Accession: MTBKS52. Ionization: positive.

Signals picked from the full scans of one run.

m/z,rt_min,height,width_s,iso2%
665.026,4.39,3.0e1,4,-
538.182,4.39,1.6e1,5,-
771.137,4.40,7.5e1,2,-
1543.244,4.41,8.3e1,2,-
841.051,4.41,6.6e1,4,-
1413.238,4.41,5.3e1,3,-
1465.154,4.41,5.2e1,3,-
803.130,4.41,3.3e1,3,-
627.590,4.42,9.0e1,3,-
801.120,4.42,6.7e1,4,-
1302.134,4.42,6.7e1,3,48
802.112,4.42,3.5e1,3,-
785.123,4.43,5.2e1,3,-
681.061,4.43,4.9e1,4,-
840.049,4.43,4.7e1,2,-
809.107,4.43,3.3e1,2,-
235.176,4.44,3.2e1,7,-
648.107,4.44,3.2e1,3,-
804.700,4.46,3.0e1,4,-
805.332,4.46,1.8e1,4,-
579.137,4.47,9.1e1,7,-
130.970,4.47,4.5e1,22,-
737.024,4.48,8.9e1,4,-
496.186,4.49,7.5e1,3,-
538.206,4.49,1.7e1,5,-
158.003,4.50,3.4e1,11,-
594.107,4.51,2.6e1,6,-
597.135,4.52,4.7e1,4,-
111.987,4.52,1.7e1,7,-
280.168,4.53,2.4e1,5,-
141.963,4.54,3.4e1,9,-
147.045,4.56,2.0e1,4,-
235.181,4.56,1.7e1,3,-
496.188,4.57,7.1e1,4,-
113.966,4.58,6.3e1,20,-
143.116,4.59,2.3e1,2,-
157.132,4.59,1.6e1,4,-
461.739,4.60,5.9e1,3,-
302.193,4.60,4.6e1,3,-
370.223,4.62,8.6e1,4,-
577.110,4.62,8.4e1,8,-
581.113,4.62,6.8e1,3,-
348.150,4.62,3.7e1,3,-
107.074,4.62,2.1e1,3,-
342.202,4.63,5.9e1,2,-
356.214,4.63,5.5e1,3,-
233.075,4.63,5.0e1,4,-
578.124,4.63,3.7e1,3,-
193.081,4.64,5.1e1,3,-
312.110,4.65,7.0e1,3,-
625.120,4.65,6.7e1,3,-
596.125,4.68,6.4e1,8,-
313.127,4.68,5.6e1,3,-
344.239,4.68,4.0e1,4,-
540.199,4.69,7.3e1,3,-
565.111,4.69,3.2e1,4,-
831.157,4.74,5.6e1,4,-
735.832,4.74,3.1e1,3,-
656.141,4.74,3.0e1,4,-
130.968,4.74,4.5e1,11,-
699.012,4.75,2.8e1,5,-
186.958,4.75,2.4e1,5,-
579.136,4.75,1.7e1,5,-
344.237,4.76,7.5e1,3,-
424.129,4.76,2.0e1,2,-
158.004,4.77,3.6e1,14,-
102.016,4.77,1.7e1,8,-
787.156,4.78,4.9e1,5,-
128.954,4.78,4.3e1,25,-
578.127,4.79,4.4e1,8,-
141.961,4.81,3.5e1,6,-
758.292,4.82,6.2e1,3,-
758.961,4.82,2.4e1,2,-
112.017,4.82,1.6e1,15,-
374.980,4.83,6.9e1,3,-
463.107,4.83,3.1e1,4,-
851.188,4.83,1.5e1,4,-
823.137,4.84,7.5e1,3,-
624.226,4.84,5.7e1,17,-
165.056,4.84,5.6e1,3,-
417.153,4.84,4.6e1,4,-
428.048,4.84,3.5e1,3,-
855.075,4.85,6.5e1,3,-
1571.277,4.85,8.6e1,3,-
177.053,4.85,8.1e1,5,-
854.058,4.85,4.8e1,3,-
1625.201,4.85,4.6e1,3,-
1595.196,4.86,6.4e1,2,44
1564.174,4.86,3.4e1,3,-
783.113,4.86,3.0e1,4,-
817.122,4.86,2.0e1,4,-
795.074,4.87,5.8e1,4,-
826.061,4.87,5.4e1,4,-
1264.215,4.87,4.6e1,3,-
840.066,4.87,1.6e1,3,-
798.101,4.88,4.3e1,4,-
648.022,4.89,3.9e1,3,-
525.099,4.90,2.3e1,4,-
709.043,4.91,2.2e1,4,-
102.020,4.92,1.6e1,5,-
607.129,4.93,2.6e1,4,-
389.122,4.94,3.6e1,2,-
175.144,4.94,3.5e1,2,-
225.069,4.95,4.7e1,3,-
610.218,4.96,2.0e1,4,-
581.115,4.96,6.0e1,4,-
355.102,4.96,5.4e1,3,-
186.957,4.97,3.4e1,4,-
578.115,4.98,6.7e1,7,-
113.968,4.98,5.7e1,38,-
690.145,4.99,2.2e1,4,-
438.077,5.01,5.4e1,2,-
510.200,5.02,4.8e1,5,-
661.120,5.03,3.5e1,3,-
210.154,5.04,2.8e1,2,-
625.114,5.04,1.7e1,5,-
538.197,5.06,2.3e1,2,-
611.144,5.07,3.0e1,4,-
317.015,5.11,8.5e1,4,-
158.001,5.11,3.0e1,6,-
112.018,5.11,1.6e1,11,-
130.006,5.12,1.8e1,6,-
551.136,5.12,5.2e1,4,-
838.660,5.12,3.3e1,3,-
401.137,5.12,2.0e1,4,-
787.144,5.14,6.1e1,4,-
130.969,5.14,6.0e1,62,-
141.960,5.14,3.6e1,7,-
393.182,5.16,7.4e1,3,-
588.278,5.18,5.2e1,3,-
336.166,5.18,4.5e1,3,-
433.085,5.19,5.9e1,3,-
112.022,5.19,2.0e1,9,-
315.221,5.20,4.7e1,3,-
778.202,5.23,3.2e1,3,-
130.012,5.23,1.6e1,5,-
550.206,5.23,3.1e1,4,-
209.148,5.23,2.4e1,3,-
111.983,5.23,1.7e1,5,-
182.969,5.23,1.4e1,5,-
401.138,5.24,4.1e1,6,-
105.038,5.24,3.6e1,3,-
401.133,5.25,4.8e1,4,-
787.134,5.25,1.6e1,8,-
102.017,5.26,2.0e1,3,-
112.019,5.29,1.9e1,6,-
1530.158,5.29,5.4e1,4,-
592.023,5.29,4.8e1,4,-
332.072,5.29,2.7e1,4,-
330.054,5.29,2.7e1,2,-
588.041,5.30,7.2e1,4,-
525.086,5.30,5.7e1,5,-
1033.202,5.30,3.9e1,4,-
636.000,5.30,1.8e1,4,-
956.157,5.31,5.5e1,3,-
758.144,5.31,3.4e1,3,-
634.018,5.31,1.4e1,4,-
689.147,5.32,2.4e1,3,-
133.105,5.35,2.4e1,3,-
196.138,5.36,1.9e1,3,-
731.136,5.38,1.9e1,4,-
479.269,5.38,1.7e1,4,-
835.200,5.40,9.0e1,4,-
837.199,5.40,2.7e1,4,-
111.987,5.40,1.6e1,6,-
111.023,5.41,4.5e1,34,-
158.005,5.41,3.2e1,4,-
449.082,5.42,2.7e1,4,-
130.012,5.42,1.5e1,9,-
720.997,5.43,2.0e1,2,-
890.508,5.44,2.3e1,4,-
801.161,5.44,1.8e1,3,-
186.954,5.45,3.2e1,8,-
890.749,5.45,2.7e1,9,-
149.027,5.45,1.9e1,5,-
719.169,5.45,9.0e1,3,-
522.197,5.45,1.9e1,6,-
110.023,5.45,1.7e1,7,-
128.954,5.46,5.5e1,21,-
415.239,5.46,1.6e1,2,-
283.141,5.47,5.5e1,3,-
685.126,5.47,3.9e1,4,-
169.978,5.47,1.5e1,4,-
392.233,5.48,5.0e1,3,-
175.147,5.49,4.9e1,3,-
741.150,5.49,4.3e1,4,-
113.967,5.50,5.5e1,3,-
829.127,5.50,2.2e1,4,-
479.094,5.50,1.6e1,5,-
130.015,5.51,1.9e1,6,-
773.166,5.51,4.2e1,4,-
963.202,5.51,4.1e1,4,-
740.201,5.51,2.2e1,3,-
714.144,5.53,8.5e1,4,-
771.150,5.53,6.3e1,4,-
671.152,5.53,6.0e1,3,-
680.144,5.53,2.4e1,3,-
890.500,5.54,2.4e1,7,-
672.143,5.54,2.2e1,3,-
681.164,5.54,1.7e1,3,-
